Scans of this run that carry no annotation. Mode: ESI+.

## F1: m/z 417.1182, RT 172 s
103.055;4
105.070;8
107.049;5
114.091;29
123.044;5
131.049;25
132.057;51
133.065;15
151.039;4
160.052;38
161.023;10
161.059;100
162.064;9
163.038;4
163.075;5
165.054;7
167.070;66
168.074;5
173.060;16
175.075;15
177.054;11
179.034;7
179.070;6
180.078;13
181.049;34
182.093;4
191.070;18
192.078;58
193.082;7
207.029;30
209.044;5
221.044;5
233.080;4
339.086;5
367.081;32
368.085;6

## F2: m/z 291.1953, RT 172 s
55.055;26
57.034;29
67.055;27
69.070;23
79.055;34
81.070;60
83.086;25
91.054;23
93.070;46
95.050;27
95.086;38
97.102;18
105.070;44
107.086;44
109.065;58
109.102;24
117.070;18
119.086;48
121.065;30
121.101;31
123.080;24
131.086;45
133.101;28
135.080;100
135.117;17
145.101;49
147.080;26
147.117;19
149.096;62
157.101;22
159.117;22
161.096;25
163.112;22
171.117;21
273.184;33
291.195;71

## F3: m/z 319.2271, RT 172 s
55.055;9
57.071;10
69.070;14
81.070;33
83.086;17
93.070;10
95.086;38
99.081;22
105.070;57
107.086;17
109.101;14
119.086;22
121.101;32
123.081;11
123.117;12
131.086;14
133.101;15
135.080;15
135.117;14
137.059;12
143.085;19
145.101;47
157.101;73
159.117;63
161.132;25
169.101;33
171.116;14
173.132;11
183.117;65
185.132;16
197.132;30
199.148;100
200.152;11
239.179;52
283.205;9
319.224;15

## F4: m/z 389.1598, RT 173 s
55.019;39
107.049;10
114.092;12
121.065;6
123.044;5
131.049;18
133.065;6
137.060;34
145.065;5
149.059;10
151.075;13
153.054;25
157.065;9
161.060;25
163.075;10
167.070;28
175.075;36
177.054;43
178.059;5
179.070;8
181.049;100
182.053;8
183.065;8
189.091;27
193.086;16
194.094;20
195.101;9
201.091;12
207.065;8
207.101;5
209.081;15
219.101;34
221.081;7
277.086;14
278.092;6
321.110;5

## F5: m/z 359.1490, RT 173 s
107.049;17
114.091;19
121.028;29
125.060;16
137.060;24
153.054;16
167.070;13
181.050;33
221.096;19
225.091;20
237.090;16
238.098;18
240.078;35
249.091;16
253.085;72
253.122;38
254.091;19
266.094;14
267.100;14
269.080;14
281.080;15
281.116;26
283.096;31
284.103;19
285.111;17
298.119;14
299.127;40
300.098;30
309.110;18
313.106;100
313.143;62
314.109;16
327.122;46
331.154;27
341.138;13
359.148;15

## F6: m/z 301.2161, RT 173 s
81.070;30
83.049;11
93.070;35
95.086;32
105.070;19
107.086;31
109.101;29
119.085;18
121.065;11
121.101;33
133.101;12
135.117;24
137.096;49
143.085;11
145.101;17
147.117;13
149.096;42
157.101;14
159.116;14
163.112;25
171.117;10
181.065;12
185.132;21
189.127;14
199.148;37
203.143;22
207.138;12
217.159;25
225.163;20
227.143;15
241.086;17
243.174;17
255.210;12
265.195;11
283.205;49
301.216;100

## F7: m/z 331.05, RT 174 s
83.050;10
107.086;5
135.080;5
137.060;8
151.075;6
154.062;4
163.075;5
171.116;7
183.117;7
211.112;8
211.148;5
225.163;9
249.164;5
253.158;5
267.175;7
271.024;14
271.096;4
272.055;11
295.169;10
299.019;100
300.023;13
313.180;19
315.086;12
316.021;47
317.025;6

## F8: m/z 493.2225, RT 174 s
114.091;24
119.049;5
131.049;9
137.060;100
138.063;7
149.060;5
151.075;27
161.059;5
163.075;17
175.075;5
177.091;4
189.091;6
195.080;4
221.060;4
227.106;12
253.085;5
255.102;8
267.102;5
285.112;4

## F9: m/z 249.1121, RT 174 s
128.062;4
129.070;20
131.085;34
133.064;5
141.069;5
143.085;8
144.057;7
145.065;8
146.072;4
153.069;4
157.064;18
159.080;73
160.083;7
161.096;25
169.076;6
170.072;6
171.080;15
173.059;7
175.075;6
187.075;53
188.079;7
189.090;28
198.066;5
199.074;10
203.070;5
204.077;35
205.083;7
206.093;4
216.077;11
217.084;4
218.093;5
219.101;6
221.080;4
221.116;8
231.101;21
249.111;100

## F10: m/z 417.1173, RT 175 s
105.070;8
107.049;7
114.091;8
131.049;24
132.057;52
133.065;18
137.059;4
160.051;40
161.023;9
161.059;100
162.063;9
163.075;4
165.054;5
167.070;76
168.073;5
173.059;17
175.075;16
177.054;10
179.033;6
179.069;6
180.078;14
181.049;39
191.070;17
192.077;53
193.082;5
205.086;6
207.028;30
209.043;4
233.080;6
279.064;5
339.085;5
367.080;33
368.085;5

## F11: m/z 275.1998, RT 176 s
67.055;30
69.070;34
81.070;46
83.049;23
85.065;30
91.054;28
93.070;42
95.086;58
99.044;34
105.070;63
107.085;49
109.101;66
119.085;65
121.065;24
121.101;39
131.085;44
133.101;79
135.080;27
143.085;25
145.101;45
147.116;67
149.096;33
157.101;36
159.116;60
161.096;38
161.132;27
171.116;25
173.132;35
175.111;25
183.116;25
197.132;25
199.147;59
201.127;33
217.158;48
257.189;37
275.200;100

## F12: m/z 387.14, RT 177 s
105.070;5
114.091;7
130.041;20
131.049;60
133.064;10
137.059;14
145.064;27
147.043;17
149.059;5
150.067;13
161.059;13
162.067;100
163.038;6
163.071;9
167.069;5
179.033;9
207.028;32
209.043;13
221.060;5
229.048;6
249.053;8
250.061;5
277.047;7
281.079;4
309.075;5
337.069;43
338.073;7

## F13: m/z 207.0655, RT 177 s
79.055;3
91.055;19
93.070;5
95.050;3
103.054;3
105.070;3
119.049;57
120.052;3
121.065;8
123.044;7
123.081;5
133.065;3
135.044;5
136.052;12
146.036;3
147.044;54
147.117;3
148.047;4
149.023;6
149.060;7
149.096;5
151.075;24
157.040;3
161.060;6
163.039;3
164.047;52
165.050;5
174.031;7
175.039;21
177.055;5
179.070;53
180.074;4
189.055;2
192.042;31
193.045;3
207.065;100

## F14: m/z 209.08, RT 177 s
55.019;14
75.045;10
91.055;21
93.034;28
93.070;19
95.050;10
97.065;9
103.055;13
106.042;54
107.086;9
109.065;26
119.049;9
120.053;8
121.065;82
123.081;9
125.060;21
131.049;8
134.036;9
135.044;17
135.081;9
145.028;8
148.050;8
149.060;100
150.063;8
151.112;14
153.055;8
153.091;17
163.075;8
165.051;8
167.070;8
177.055;45
180.074;8
181.086;17
191.070;8
191.143;13
209.081;21

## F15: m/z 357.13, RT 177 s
107.050;15
121.065;19
131.049;15
137.060;100
149.060;18
151.039;23
161.060;17
163.075;25
167.070;39
175.075;28
177.055;16
203.071;21
205.050;20
219.080;22
225.091;17
237.091;16
247.076;35
253.086;45
254.092;17
264.078;20
265.086;21
267.102;20
270.089;23
277.086;16
278.091;15
279.101;37
283.096;29
292.073;16
295.096;35
296.101;16
297.112;47
307.096;35
313.107;23
325.107;27
329.139;45
357.135;34

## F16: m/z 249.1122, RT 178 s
91.054;5
93.070;5
105.070;5
117.070;5
119.086;5
128.062;6
129.070;21
131.086;37
133.065;6
133.101;8
143.086;11
144.057;6
145.065;9
157.065;17
159.081;78
160.084;9
161.060;6
161.096;25
169.077;5
170.072;8
171.080;16
173.060;7
175.076;8
187.075;54
188.080;7
189.091;33
199.075;10
203.070;6
204.078;35
205.084;7
216.078;12
218.093;5
219.101;6
221.116;7
231.102;24
249.112;100

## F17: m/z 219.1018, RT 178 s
81.070;6
91.055;6
95.086;6
105.070;6
107.086;7
119.086;8
121.065;9
129.070;15
131.086;35
133.101;6
135.081;12
141.070;19
145.065;5
145.101;10
157.065;20
158.073;7
159.081;38
159.117;14
160.052;6
161.096;10
161.133;6
163.112;5
169.065;14
170.072;6
173.133;6
174.068;51
175.075;34
186.068;12
187.076;8
189.091;100
190.095;12
191.107;7
201.091;44
201.164;11
202.095;5
219.101;83

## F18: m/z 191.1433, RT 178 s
67.055;7
69.071;8
71.050;14
81.070;9
85.065;6
91.055;6
93.070;10
95.050;10
95.086;14
97.065;7
103.055;22
105.070;21
107.086;37
109.065;17
109.102;71
110.105;5
118.042;8
119.086;8
121.065;8
121.101;28
123.081;13
131.049;28
131.086;40
133.101;30
135.081;70
135.117;7
145.101;15
147.117;14
148.052;15
149.096;15
149.133;15
158.109;6
163.076;29
173.133;50
176.047;12
191.143;100

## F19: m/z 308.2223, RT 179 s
67.055;2
81.070;5
93.070;2
109.065;3
114.092;2
119.049;3
121.065;2
249.091;4
277.086;8
281.117;2
290.212;38
291.217;4
294.089;2
308.222;100

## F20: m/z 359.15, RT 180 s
107.049;14
121.029;23
125.060;21
137.060;34
153.055;16
181.049;34
221.096;18
223.075;15
225.090;16
237.091;17
238.097;14
240.078;30
249.091;18
253.086;69
253.122;29
254.091;17
255.101;19
266.093;24
267.100;17
281.081;15
281.117;26
283.096;34
284.104;20
285.111;13
295.095;14
298.118;13
299.127;28
300.099;39
309.112;16
313.106;100
313.143;69
314.110;14
326.115;15
327.122;32
331.154;23
341.139;20

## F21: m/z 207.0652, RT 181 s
69.034;5
71.050;6
81.070;4
91.055;25
93.070;6
103.055;4
105.070;4
109.065;4
119.049;67
120.052;5
121.065;14
123.044;9
123.080;8
133.065;8
135.044;4
136.052;16
137.096;9
147.044;62
147.117;6
148.047;4
149.023;6
149.060;9
149.096;10
151.075;31
161.060;7
163.112;12
164.047;59
165.050;6
174.031;9
175.039;24
177.054;6
179.070;64
180.073;5
189.127;5
192.041;31
207.065;100

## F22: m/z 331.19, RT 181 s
83.050;16
119.085;14
121.065;19
135.080;19
137.060;54
149.060;18
151.039;19
151.075;32
157.100;15
163.075;31
167.070;14
171.117;39
183.081;14
183.116;20
185.132;17
187.112;31
189.090;16
197.133;15
207.065;24
211.075;17
211.111;25
213.127;29
225.163;29
227.106;17
249.163;14
253.086;17
253.158;15
267.173;16
271.097;27
295.168;23
299.017;23
299.091;17
313.179;100
314.181;15
316.093;17
331.191;15

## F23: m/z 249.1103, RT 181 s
67.055;7
71.086;11
79.055;6
81.034;7
81.070;6
93.070;9
99.081;7
105.070;7
107.086;8
117.070;7
119.086;7
121.065;6
121.101;6
129.070;15
131.086;21
133.101;10
135.080;5
143.085;7
145.065;6
157.065;10
159.080;49
160.084;6
161.059;5
161.096;24
171.080;12
175.076;5
187.075;33
188.080;5
189.090;29
199.075;6
204.078;22
205.084;6
216.078;7
221.115;9
231.101;15
249.111;100

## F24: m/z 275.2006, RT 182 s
55.055;16
67.055;22
69.070;21
79.055;20
81.070;43
83.086;14
91.055;30
93.070;31
95.086;34
105.070;62
107.049;11
107.086;33
109.065;11
109.101;20
119.086;63
121.101;22
123.080;12
131.085;28
133.101;74
135.080;14
135.117;15
145.101;29
147.117;61
149.096;14
157.101;10
159.117;23
161.132;25
171.117;10
173.133;14
183.044;10
183.117;10
215.070;24
243.049;12
257.190;18
261.063;16
275.200;100

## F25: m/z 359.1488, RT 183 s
121.029;26
125.060;23
137.059;39
153.054;22
181.049;29
221.096;31
223.075;24
225.090;26
237.091;25
240.078;27
241.084;16
249.091;35
251.070;21
253.085;70
253.122;39
254.091;22
255.101;31
266.093;26
267.101;23
269.080;22
281.080;20
281.117;25
282.087;17
283.096;43
284.101;18
285.075;27
295.096;20
299.127;35
300.099;40
309.110;16
313.106;100
313.143;58
327.121;42
331.154;23
340.226;22
359.148;24

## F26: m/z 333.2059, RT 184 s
69.070;36
81.070;35
83.050;33
93.070;40
95.086;50
105.070;36
107.086;76
119.085;49
121.065;59
121.101;38
133.101;55
135.080;61
137.060;79
139.075;44
145.101;41
149.096;36
157.101;47
159.116;49
161.096;57
163.075;34
167.070;86
171.116;59
173.096;43
173.133;39
185.096;51
185.133;34
187.112;36
199.111;42
213.127;64
255.174;48
269.188;54
273.184;97
287.200;42
297.184;94
315.195;91
333.204;100

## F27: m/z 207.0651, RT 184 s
79.055;4
81.070;4
91.055;28
93.070;8
95.049;5
99.044;6
103.054;5
105.070;3
119.049;67
120.052;3
121.065;9
123.044;8
123.080;8
133.065;7
135.044;3
136.052;17
146.036;4
147.044;65
147.117;4
148.047;5
149.023;6
149.060;11
149.096;9
151.075;31
161.059;7
163.039;4
164.046;60
165.050;5
174.031;9
175.039;24
177.054;8
179.070;68
180.073;6
189.126;4
192.041;32
207.065;100

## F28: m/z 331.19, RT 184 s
69.070;54
83.050;45
105.070;35
121.065;31
135.080;44
137.059;88
145.065;34
147.080;40
149.060;44
151.075;76
159.117;37
161.096;33
163.075;53
171.117;46
173.096;42
175.075;42
175.111;55
183.117;40
187.112;58
201.127;33
203.106;61
211.075;43
211.112;41
213.127;39
215.106;43
225.163;45
227.106;48
229.122;34
253.085;35
253.158;31
267.174;33
271.096;48
285.184;33
295.168;32
313.179;100
331.186;55

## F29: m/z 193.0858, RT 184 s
79.055;8
81.070;6
91.055;8
93.070;6
103.054;5
105.070;78
106.073;5
107.086;7
115.054;10
119.086;7
131.049;4
133.028;32
133.065;100
133.101;14
134.068;7
135.080;8
137.059;11
143.060;7
147.117;10
149.060;6
150.068;5
161.059;94
162.063;8
165.055;11
165.091;11
175.075;5
175.111;6
175.148;5
178.026;14
193.086;56

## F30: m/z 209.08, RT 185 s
55.018;16
75.045;11
79.055;6
81.070;6
85.029;9
91.054;18
93.034;32
93.070;20
95.049;11
95.086;7
97.065;10
103.054;13
106.041;59
107.086;8
121.065;84
125.060;23
131.049;8
134.036;9
139.075;6
145.028;8
148.051;7
149.060;100
150.063;8
151.075;6
153.054;9
153.091;18
163.075;7
165.050;5
167.070;8
177.054;46
178.058;6
180.073;7
181.086;13
191.070;9
191.143;5
209.080;21

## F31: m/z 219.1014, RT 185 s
81.070;11
85.065;10
91.054;8
93.070;10
95.086;18
105.070;18
107.086;14
109.101;9
117.070;8
119.086;20
121.101;11
129.070;18
131.085;43
133.101;12
135.117;9
141.070;19
145.101;19
157.065;19
159.080;41
159.117;36
161.096;10
161.132;17
169.064;13
173.132;14
174.067;49
175.075;37
175.148;10
186.067;12
187.075;8
189.091;100
190.095;10
191.070;8
191.106;8
201.091;39
201.163;22
219.101;80

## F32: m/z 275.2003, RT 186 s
55.055;17
67.055;19
69.070;21
79.055;16
81.070;29
83.086;12
91.055;32
93.070;29
95.086;29
105.070;62
107.086;24
109.065;9
109.101;15
117.070;10
119.086;68
121.065;19
121.101;20
122.068;8
123.080;10
131.085;22
133.101;74
135.081;11
135.117;12
145.101;23
147.117;71
149.096;13
157.101;11
159.117;24
161.132;27
171.116;9
173.132;13
175.112;7
183.117;8
239.180;8
257.190;15
275.200;100

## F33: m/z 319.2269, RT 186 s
64.026;30
69.070;18
81.070;22
83.086;19
93.070;20
95.086;32
97.065;19
105.070;25
107.086;26
109.065;24
109.101;22
119.086;24
121.065;44
121.101;20
123.117;24
131.086;84
133.101;20
143.086;20
145.101;59
155.085;17
157.101;19
159.117;34
169.102;19
171.117;18
183.117;22
185.132;47
187.148;100
189.127;35
201.127;18
205.159;20
213.128;20
225.164;23
227.144;26
283.206;38
301.215;23
319.225;29

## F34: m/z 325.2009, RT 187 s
55.055;34
57.034;62
67.055;58
69.070;30
79.055;38
81.034;64
81.070;56
83.086;39
91.055;38
93.070;47
95.049;60
95.086;42
97.065;32
97.101;100
105.070;29
107.049;54
107.086;48
109.065;91
109.102;39
113.060;40
119.086;31
121.065;63
123.080;69
125.096;87
133.028;89
135.080;47
137.059;43
145.101;28
153.091;31
159.081;33
201.054;32
237.091;34
265.086;71
289.180;44
293.080;64
307.190;40

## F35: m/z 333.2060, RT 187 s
81.070;22
83.049;23
83.086;19
91.054;21
93.070;27
95.086;28
105.070;30
107.086;58
109.101;34
119.086;28
121.065;28
121.101;27
125.096;26
131.085;25
133.101;29
143.086;25
145.101;39
149.059;19
149.096;19
151.111;22
157.101;26
159.117;26
171.117;44
175.075;22
185.132;100
187.111;26
199.112;26
213.127;35
215.143;19
217.122;50
231.138;70
251.178;22
269.189;44
297.185;71
315.195;66
333.205;31

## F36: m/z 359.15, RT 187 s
121.028;30
125.060;19
137.059;27
153.055;18
167.070;15
181.050;41
221.096;20
225.090;19
237.090;17
238.097;19
240.078;29
249.091;17
251.069;13
253.086;90
253.122;37
254.091;21
255.100;18
266.092;19
267.100;16
269.080;13
281.081;19
281.117;31
283.096;34
284.103;25
285.111;12
295.095;14
298.119;14
299.126;38
300.099;37
309.111;19
313.106;100
313.143;62
314.110;18
327.122;43
331.154;24
341.139;15

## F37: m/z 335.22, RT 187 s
81.070;25
83.086;14
93.070;20
95.086;40
105.070;17
107.086;35
109.101;31
119.086;18
121.065;83
121.101;21
123.117;15
125.096;13
131.085;15
133.101;16
135.080;18
135.117;14
145.101;21
147.081;12
147.117;13
159.117;16
161.096;23
171.117;13
175.111;14
185.132;18
186.136;25
187.112;13
187.149;13
203.143;18
232.141;18
243.211;13
271.204;15
298.188;14
299.199;24
316.199;16
317.210;56
335.219;100

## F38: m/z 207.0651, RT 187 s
79.055;2
91.055;19
93.070;4
95.050;3
103.054;4
105.070;3
119.049;49
120.052;3
121.065;7
123.044;7
123.080;4
133.065;4
136.052;13
146.036;2
147.044;48
147.117;3
148.047;4
149.023;4
149.060;8
149.096;4
151.075;23
161.060;6
161.096;11
163.039;4
164.047;41
165.050;4
174.031;8
175.039;16
177.054;6
179.070;49
180.074;5
189.091;33
190.095;3
192.042;22
193.045;2
207.065;100

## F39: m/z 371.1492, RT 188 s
107.050;16
114.092;13
137.060;50
151.039;11
167.070;44
175.075;15
177.055;11
187.076;24
189.091;17
201.091;24
217.086;28
233.096;12
249.091;22
250.097;12
261.091;27
264.078;12
265.086;23
266.093;22
277.086;35
278.093;28
279.101;16
280.072;13
281.116;12
285.076;12
293.081;11
293.117;53
295.096;21
296.103;21
300.099;16
307.097;16
309.111;20
311.127;31
321.112;37
339.123;100
340.128;27
371.147;15

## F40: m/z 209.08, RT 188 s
55.019;15
75.045;8
85.029;8
91.055;17
93.034;26
93.070;20
95.050;10
95.086;7
97.065;9
103.055;12
106.042;48
107.086;13
109.102;10
119.049;8
121.065;78
121.101;7
125.060;22
131.049;7
134.036;8
135.044;11
139.075;7
145.028;14
148.051;9
149.060;100
150.063;9
151.112;25
153.055;8
153.091;16
163.075;8
167.070;9
177.055;47
180.074;8
181.086;14
191.070;8
191.143;10
209.081;17

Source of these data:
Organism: Euphorbiaceae
Instrument: Q-Exactive Plus
Preparation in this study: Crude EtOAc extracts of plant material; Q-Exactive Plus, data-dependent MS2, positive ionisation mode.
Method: Q-Exactive Plus, ddMS2, positive mode
Extract: ethyl acetate
Material: plant crude extract
Setting: New Caledonia
Dataset: New Caledonian Euphorbiaceae part1
